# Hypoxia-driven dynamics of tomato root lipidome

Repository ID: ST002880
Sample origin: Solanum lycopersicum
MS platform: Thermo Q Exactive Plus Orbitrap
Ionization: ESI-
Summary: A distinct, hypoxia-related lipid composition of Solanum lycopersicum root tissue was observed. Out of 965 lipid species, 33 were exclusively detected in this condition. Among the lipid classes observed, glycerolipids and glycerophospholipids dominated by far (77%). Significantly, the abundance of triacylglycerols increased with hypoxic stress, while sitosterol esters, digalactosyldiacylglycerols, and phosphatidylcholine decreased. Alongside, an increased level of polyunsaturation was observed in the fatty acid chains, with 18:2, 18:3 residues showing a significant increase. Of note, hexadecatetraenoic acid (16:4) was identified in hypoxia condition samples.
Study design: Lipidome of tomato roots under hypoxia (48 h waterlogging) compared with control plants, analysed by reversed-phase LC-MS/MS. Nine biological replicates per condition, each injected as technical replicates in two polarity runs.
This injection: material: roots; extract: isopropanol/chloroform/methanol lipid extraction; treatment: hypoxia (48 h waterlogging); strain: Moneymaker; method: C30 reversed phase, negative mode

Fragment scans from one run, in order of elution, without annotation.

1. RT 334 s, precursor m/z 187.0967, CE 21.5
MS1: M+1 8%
M/Z = 59.0125; 61.9575; 98.9375; 99.9244; 113.9246; 125.0958; 142.8972; 143.8979; 158.8922; 159.8925; 187.0966
RelativeIntensity = 4; 4; 10; 11; 22; 48; 7; 8; 14; 10; 100

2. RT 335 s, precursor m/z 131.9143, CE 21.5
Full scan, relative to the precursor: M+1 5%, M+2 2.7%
M/Z = 99.9244; 100.9322; 115.9193
RelativeIntensity = 14; 7; 100

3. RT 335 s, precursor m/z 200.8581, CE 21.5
M/Z = 99.9243; 100.9243; 156.8943; 200.8585
RelativeIntensity = 8; 1; 1; 100

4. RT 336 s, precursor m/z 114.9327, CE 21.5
M/Z = 54.9732; 68.9942; 70.9159; 97.9298; 99.9243; 114.9327
RelativeIntensity = 2; 10; 13; 10; 67; 100

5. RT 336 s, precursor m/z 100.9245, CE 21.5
M/Z = 51.0080; 70.0441; 83.9293; 100.9245
RelativeIntensity = 1; 13; 2; 100

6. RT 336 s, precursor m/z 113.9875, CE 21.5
M/Z = 68.9942; 69.9975; 97.9300; 113.9875
RelativeIntensity = 100; 77; 46; 22

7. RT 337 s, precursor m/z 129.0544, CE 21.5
M/Z = 55.3607; 71.2166; 71.2198; 71.2235; 71.2270; 76.4508; 85.0278; 86.3688; 91.7070; 95.6121; 99.9241; 103.9970; 118.7836
RelativeIntensity = 28; 30; 26; 100; 60; 29; 51; 29; 28; 28; 41; 28; 32

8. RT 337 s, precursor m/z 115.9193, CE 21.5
M/Z = 99.9242; 115.9193
RelativeIntensity = 11; 100

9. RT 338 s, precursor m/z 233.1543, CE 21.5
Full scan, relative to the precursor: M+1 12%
M/Z = 70.9018; 74.0327; 128.0364; 214.8305; 233.1543
RelativeIntensity = 10; 2; 2; 2; 100

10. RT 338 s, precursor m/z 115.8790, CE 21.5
M/Z = 99.9243; 115.8789
RelativeIntensity = 100; 6

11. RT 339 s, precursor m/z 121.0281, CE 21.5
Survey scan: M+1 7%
M/Z = 52.9251; 69.9820; 90.0724; 121.0281
RelativeIntensity = 4; 4; 3; 100

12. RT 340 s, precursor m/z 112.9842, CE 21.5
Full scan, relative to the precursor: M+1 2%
M/Z = 68.9942; 112.9842
RelativeIntensity = 100; 10

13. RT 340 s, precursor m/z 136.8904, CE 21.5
M/Z = 70.9538; 70.9580; 93.0331; 93.0443; 136.8905
RelativeIntensity = 12; 5; 6; 6; 100

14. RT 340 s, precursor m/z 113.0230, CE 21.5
M/Z = 68.9942
RelativeIntensity = 100

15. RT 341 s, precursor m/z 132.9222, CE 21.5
M/Z = 71.0461; 100.9321; 115.9193; 116.9195; 132.9221
RelativeIntensity = 2; 6; 100; 4; 21

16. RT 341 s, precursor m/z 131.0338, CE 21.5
M/Z = 87.0437; 99.9242; 113.9248; 131.0334
RelativeIntensity = 16; 58; 100; 11

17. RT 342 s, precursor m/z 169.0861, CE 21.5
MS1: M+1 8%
M/Z = 71.0485; 125.0958; 134.8939; 169.0859
RelativeIntensity = 7; 100; 7; 35

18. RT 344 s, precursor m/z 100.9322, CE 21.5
M/Z = 99.8913; 99.9243; 100.9245; 100.9321
RelativeIntensity = 1; 40; 48; 100

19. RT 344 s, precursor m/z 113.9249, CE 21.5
M/Z = 68.9942; 69.9975; 97.9298; 113.9249
RelativeIntensity = 25; 21; 9; 100

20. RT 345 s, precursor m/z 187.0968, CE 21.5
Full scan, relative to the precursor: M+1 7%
M/Z = 97.9301; 99.9239; 113.9247; 125.0959; 139.1133; 142.9277; 143.8981; 158.8928; 159.8927; 187.0968
RelativeIntensity = 6; 10; 23; 48; 4; 7; 4; 7; 11; 100

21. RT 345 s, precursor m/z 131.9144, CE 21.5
M/Z = 99.9244; 100.9322; 115.9193
RelativeIntensity = 16; 5; 100

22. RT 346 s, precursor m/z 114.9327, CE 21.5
M/Z = 51.8952; 68.9342; 68.9942; 70.9147; 97.9297; 99.9243; 114.9326
RelativeIntensity = 2; 2; 10; 14; 11; 74; 100

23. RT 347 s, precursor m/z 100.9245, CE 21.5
M/Z = 70.0438; 100.9245
RelativeIntensity = 12; 100

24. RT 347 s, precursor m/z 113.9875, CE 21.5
M/Z = 68.9942; 69.9977; 75.0331; 97.9298; 108.0297; 113.9877
RelativeIntensity = 100; 89; 7; 56; 7; 20

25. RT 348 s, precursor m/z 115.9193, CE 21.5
M/Z = 70.8943; 70.8985; 99.9243; 115.9193
RelativeIntensity = 1; 2; 11; 100

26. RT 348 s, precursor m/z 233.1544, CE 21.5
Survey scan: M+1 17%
M/Z = 61.2512; 62.7319; 66.9985; 70.4613; 96.4014; 102.4650; 102.5171; 141.5248; 173.0682; 233.1544
RelativeIntensity = 2; 1; 1; 13; 1; 2; 2; 2; 2; 100

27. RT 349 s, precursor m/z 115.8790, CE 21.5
M/Z = 70.6793; 99.9243; 115.8815
RelativeIntensity = 19; 100; 6

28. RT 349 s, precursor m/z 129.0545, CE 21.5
M/Z = 86.8959; 99.9245; 101.1291; 129.0551
RelativeIntensity = 71; 85; 65; 100

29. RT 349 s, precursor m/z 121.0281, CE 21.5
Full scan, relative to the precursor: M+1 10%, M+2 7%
M/Z = 54.9303; 70.0489; 70.0531; 121.0281
RelativeIntensity = 4; 38; 7; 100

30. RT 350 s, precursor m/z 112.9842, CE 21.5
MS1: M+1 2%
M/Z = 68.9942; 112.9842
RelativeIntensity = 100; 11
